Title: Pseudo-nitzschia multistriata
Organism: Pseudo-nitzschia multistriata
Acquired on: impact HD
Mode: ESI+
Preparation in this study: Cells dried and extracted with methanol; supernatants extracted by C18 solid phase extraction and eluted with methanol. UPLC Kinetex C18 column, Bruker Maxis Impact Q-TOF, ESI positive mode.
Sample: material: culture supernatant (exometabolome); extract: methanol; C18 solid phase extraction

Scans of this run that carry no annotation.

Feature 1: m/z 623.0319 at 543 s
mass/charge, RA
269.918, 4
289.927, 6
331.938, 9
351.947, 8
352.931, 4
353.944, 4
393.961, 19
413.969, 11
415.964, 12
455.981, 17
457.975, 4
475.989, 19
477.983, 35
478.984, 4
540.003, 91
541.005, 10
558.014, 32
623.031, 100

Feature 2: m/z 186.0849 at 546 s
mass/charge, RA
82.017, 17
83.005, 6
94.023, 7
96.964, 5
98.963, 7
100.967, 4
103.910, 4
104.952, 5
116.934, 16
118.930, 9
118.986, 5
120.969, 8
122.964, 11
136.995, 15
138.054, 4
138.984, 11
140.980, 26
145.935, 4
146.941, 6
158.992, 5
162.990, 6
163.999, 22
181.001, 4
186.084, 100

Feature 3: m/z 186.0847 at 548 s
mass/charge, RA
60.935, 4
78.951, 6
80.947, 5
82.020, 21
83.003, 3
94.029, 4
96.964, 8
98.961, 5
100.914, 8
101.908, 4
102.908, 6
104.953, 6
116.933, 9
118.928, 5
120.974, 4
122.967, 7
123.936, 4
130.927, 3
132.959, 4
136.995, 8
137.926, 5
138.000, 4
138.057, 7
138.985, 5
139.998, 4
140.979, 57
145.986, 6
146.950, 5
158.992, 5
162.986, 6
163.999, 23
186.085, 100

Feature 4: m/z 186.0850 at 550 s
mass/charge, RA
60.935, 4
78.951, 4
82.019, 20
96.966, 14
98.924, 4
98.960, 7
100.032, 5
100.974, 3
101.908, 3
102.906, 4
116.932, 13
117.942, 7
118.930, 9
118.979, 5
119.923, 5
119.990, 4
122.965, 12
126.930, 4
132.965, 11
136.996, 4
138.059, 4
138.983, 12
139.995, 4
140.979, 56
144.973, 5
145.986, 8
146.945, 5
146.988, 3
150.055, 3
158.994, 8
163.999, 25
164.998, 3
181.000, 8
186.086, 100

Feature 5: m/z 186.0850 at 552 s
mass/charge, RA
60.935, 3
78.951, 3
80.947, 4
82.019, 26
83.004, 8
95.010, 3
96.966, 12
98.961, 5
100.032, 5
102.955, 5
104.953, 4
110.058, 3
116.933, 9
118.929, 5
118.981, 5
119.932, 3
122.965, 9
128.929, 2
130.052, 2
131.940, 4
132.936, 3
132.959, 4
136.998, 7
137.997, 3
138.982, 5
139.997, 2
140.980, 45
142.000, 2
142.984, 5
145.987, 11
158.992, 8
162.989, 8
163.999, 29
180.998, 9
186.085, 100

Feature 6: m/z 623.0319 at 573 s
mass/charge, RA
289.926, 5
329.945, 4
331.940, 10
351.948, 7
353.944, 4
393.960, 18
413.968, 11
415.965, 11
455.982, 18
457.977, 4
475.988, 19
477.984, 32
478.984, 4
540.003, 89
541.005, 10
558.015, 30
559.016, 4
623.033, 100

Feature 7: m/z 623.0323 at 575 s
mass/charge, RA
289.926, 6
331.940, 10
351.948, 8
353.944, 5
393.961, 19
413.967, 11
415.964, 13
455.982, 17
457.975, 6
475.987, 19
477.984, 36
540.003, 97
541.006, 13
558.015, 32
559.018, 4
623.032, 100

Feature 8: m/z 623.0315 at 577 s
mass/charge, RA
287.930, 4
289.926, 6
331.940, 11
333.935, 4
351.948, 8
353.944, 4
373.954, 4
393.961, 19
413.968, 13
415.965, 13
455.982, 17
457.977, 6
475.988, 23
477.984, 36
478.981, 4
540.003, 92
541.006, 10
558.014, 30
559.019, 4
623.032, 100

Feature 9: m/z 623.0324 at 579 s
mass/charge, RA
289.926, 7
329.944, 4
331.941, 10
333.936, 4
351.946, 6
353.942, 4
393.960, 16
413.968, 10
415.965, 11
455.982, 19
457.978, 5
475.988, 18
477.984, 33
540.003, 87
541.005, 10
558.014, 30
559.017, 4
623.032, 100

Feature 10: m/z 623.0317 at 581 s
mass/charge, RA
269.917, 4
287.931, 4
289.926, 7
331.940, 12
351.948, 9
353.943, 4
373.951, 4
393.961, 17
395.955, 4
413.969, 12
415.964, 10
455.980, 18
457.976, 6
475.988, 21
477.983, 35
478.978, 4
540.003, 96
541.004, 11
558.014, 32
559.014, 4
623.032, 100

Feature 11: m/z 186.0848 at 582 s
mass/charge, RA
82.019, 27
83.004, 5
84.914, 2
90.904, 2
91.011, 2
94.022, 4
96.964, 7
98.960, 2
100.034, 8
100.976, 6
102.956, 4
108.920, 2
110.055, 4
113.929, 2
114.927, 2
116.933, 3
118.987, 2
120.042, 3
120.970, 21
121.983, 2
131.937, 2
137.004, 6
138.057, 3
138.984, 59
139.059, 2
140.979, 9
143.937, 2
144.976, 3
145.985, 2
146.939, 2
150.936, 2
156.070, 2
162.988, 11
163.998, 7
181.001, 27
186.085, 100

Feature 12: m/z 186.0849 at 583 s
mass/charge, RA
60.934, 2
78.953, 2
80.001, 1
82.020, 17
83.005, 4
83.022, 2
93.026, 2
94.022, 4
96.966, 5
98.961, 3
100.034, 6
102.956, 4
110.057, 2
116.934, 3
118.929, 2
118.989, 3
119.048, 1
120.040, 2
120.969, 14
122.969, 1
130.967, 2
132.960, 2
136.988, 1
137.006, 3
138.058, 2
138.984, 35
140.978, 4
144.974, 5
145.985, 2
158.992, 1
162.003, 2
162.987, 15
163.999, 3
181.001, 15
182.005, 2
186.084, 100

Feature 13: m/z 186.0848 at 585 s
mass/charge, RA
78.952, 2
81.027, 2
82.019, 21
83.004, 4
90.903, 2
91.009, 2
94.022, 5
96.966, 3
97.020, 1
98.962, 1
100.035, 4
100.977, 3
102.956, 3
109.026, 2
110.058, 5
116.934, 3
118.993, 1
119.988, 1
120.969, 16
121.027, 1
126.928, 1
130.930, 1
134.938, 1
137.003, 6
138.057, 2
138.983, 48
139.987, 1
140.979, 5
144.973, 5
158.995, 1
162.007, 2
162.987, 5
164.000, 4
181.000, 15
182.005, 3
186.085, 100

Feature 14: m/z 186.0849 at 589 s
mass/charge, RA
60.938, 2
72.889, 2
78.951, 3
82.020, 25
83.004, 5
84.913, 1
94.023, 1
96.966, 2
97.925, 1
100.034, 6
100.975, 3
102.956, 5
109.022, 1
110.058, 3
112.990, 1
114.923, 1
116.946, 1
118.929, 1
120.970, 17
122.964, 2
132.962, 2
134.959, 1
137.005, 2
138.058, 3
138.984, 29
139.994, 1
140.982, 4
142.943, 1
144.973, 2
145.985, 1
155.948, 2
162.987, 8
163.998, 6
168.074, 2
181.000, 15
186.085, 100

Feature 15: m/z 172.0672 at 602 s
mass/charge, RA
67.886, 5
68.000, 6
68.985, 6
72.890, 32
80.949, 6
86.958, 15
90.860, 18
90.904, 13
91.011, 6
92.017, 6
98.962, 9
104.008, 7
108.920, 10
120.971, 14
121.981, 11
122.025, 5
122.986, 4
124.040, 6
125.923, 6
126.054, 6
128.013, 5
132.923, 7
138.983, 40
145.044, 5
148.943, 7
148.969, 4
149.981, 9
150.937, 7
155.028, 30
167.923, 5
169.919, 5
172.067, 100
